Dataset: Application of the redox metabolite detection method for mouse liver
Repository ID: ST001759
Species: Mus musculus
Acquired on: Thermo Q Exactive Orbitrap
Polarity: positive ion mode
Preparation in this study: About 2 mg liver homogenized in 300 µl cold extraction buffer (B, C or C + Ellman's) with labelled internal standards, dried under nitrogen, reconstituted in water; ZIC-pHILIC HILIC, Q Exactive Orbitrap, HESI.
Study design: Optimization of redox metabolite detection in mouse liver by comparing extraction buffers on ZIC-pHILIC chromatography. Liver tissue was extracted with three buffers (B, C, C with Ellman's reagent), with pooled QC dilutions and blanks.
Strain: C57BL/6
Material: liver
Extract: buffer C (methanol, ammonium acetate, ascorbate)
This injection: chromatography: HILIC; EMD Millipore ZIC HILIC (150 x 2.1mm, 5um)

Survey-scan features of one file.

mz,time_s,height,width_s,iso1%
109.028,642,1.6e5,15,-
402.160,642,1.4e5,13,-
305.001,642,1.4e5,22,-
306.095,642,1.1e5,18,-
357.056,642,8.2e4,13,-
207.005,642,7.9e4,15,-
402.978,642,7.7e4,18,-
300.891,642,6.0e4,22,-
278.063,642,5.6e4,24,-
300.038,642,4.6e4,31,-
494.938,642,4.4e4,13,-
382.866,642,4.2e4,11,-
176.962,642,4.2e4,15,-
414.884,642,4.1e4,11,-
338.076,642,3.9e4,9,-
357.934,642,3.7e4,11,-
600.520,642,3.2e4,9,-
256.263,642,2.7e4,11,-
358.980,642,2.5e4,13,-
139.075,642,2.3e4,22,-
631.149,644,1.8e5,15,31
203.007,644,8.2e4,22,-
263.053,644,5.7e4,13,-
463.147,644,4.2e4,59,-
233.175,644,4.0e4,20,-
338.144,644,3.5e4,42,-
157.080,644,3.4e4,33,-
177.091,644,3.2e4,15,-
253.180,644,3.1e4,39,-
580.323,644,3.1e4,15,-
143.040,644,3.1e4,13,-
206.067,644,2.8e4,15,-
488.301,644,2.4e4,9,-
276.155,646,1.1e5,15,-
310.087,646,4.7e4,48,-
127.039,646,3.9e4,26,-
245.113,646,3.3e4,9,-
102.091,646,3.2e4,13,-
278.269,646,3.1e4,22,-
186.149,646,3.0e4,18,-
424.363,646,2.8e4,9,-
186.185,646,2.5e4,9,-
261.037,648,2.5e5,20,-
223.075,648,2.0e5,15,-
225.016,648,7.8e4,15,-
432.988,648,5.8e4,13,-
372.952,648,5.3e4,28,-
573.059,648,4.5e4,11,-
573.492,648,3.9e4,35,-
182.190,648,3.8e4,85,-
332.999,648,3.4e4,15,-
185.117,648,2.7e4,31,-
116.071,650,2.5e5,9,-
138.055,650,2.3e5,9,-
233.149,650,2.2e5,15,-
221.111,650,2.0e5,9,-
218.139,650,2.0e5,7,-
290.134,650,1.7e5,13,-
158.118,650,1.6e5,9,-
522.203,650,1.2e5,28,-
664.116,650,1.1e5,7,-
335.011,650,9.5e4,15,-
139.039,650,8.9e4,13,-
364.121,650,8.5e4,7,-
84.044,650,6.1e4,13,-
205.082,650,5.9e4,13,-
231.011,650,5.1e4,24,-
266.123,650,4.8e4,9,-
208.191,650,4.6e4,61,-
270.064,650,4.2e4,9,-
324.129,650,4.1e4,13,-
442.930,650,3.7e4,15,-
143.082,650,3.5e4,11,-
262.151,650,3.3e4,11,-
179.064,650,3.1e4,20,-
372.066,650,3.0e4,11,-
357.283,650,2.9e4,9,-
142.086,650,2.6e4,9,-
153.128,650,2.6e4,18,-
140.995,653,1.3e5,15,-
527.159,653,1.2e5,24,-
214.048,653,1.1e5,15,-
336.105,653,1.1e5,15,-
290.063,653,8.8e4,15,-
255.026,653,8.2e4,11,-
464.912,653,4.4e4,13,-
220.182,653,3.3e4,33,-
216.018,653,3.1e4,20,-
291.047,653,2.9e4,11,-
226.098,653,2.8e4,13,-
115.076,653,2.6e4,9,-
444.332,653,2.4e4,11,-
365.082,653,2.4e4,13,-
252.992,655,2.4e5,24,-
389.132,655,1.6e5,13,-
303.047,655,8.8e4,15,-
469.050,655,6.4e4,13,-
557.122,655,6.1e4,11,-
97.028,655,3.9e4,15,-
482.997,655,3.8e4,20,-
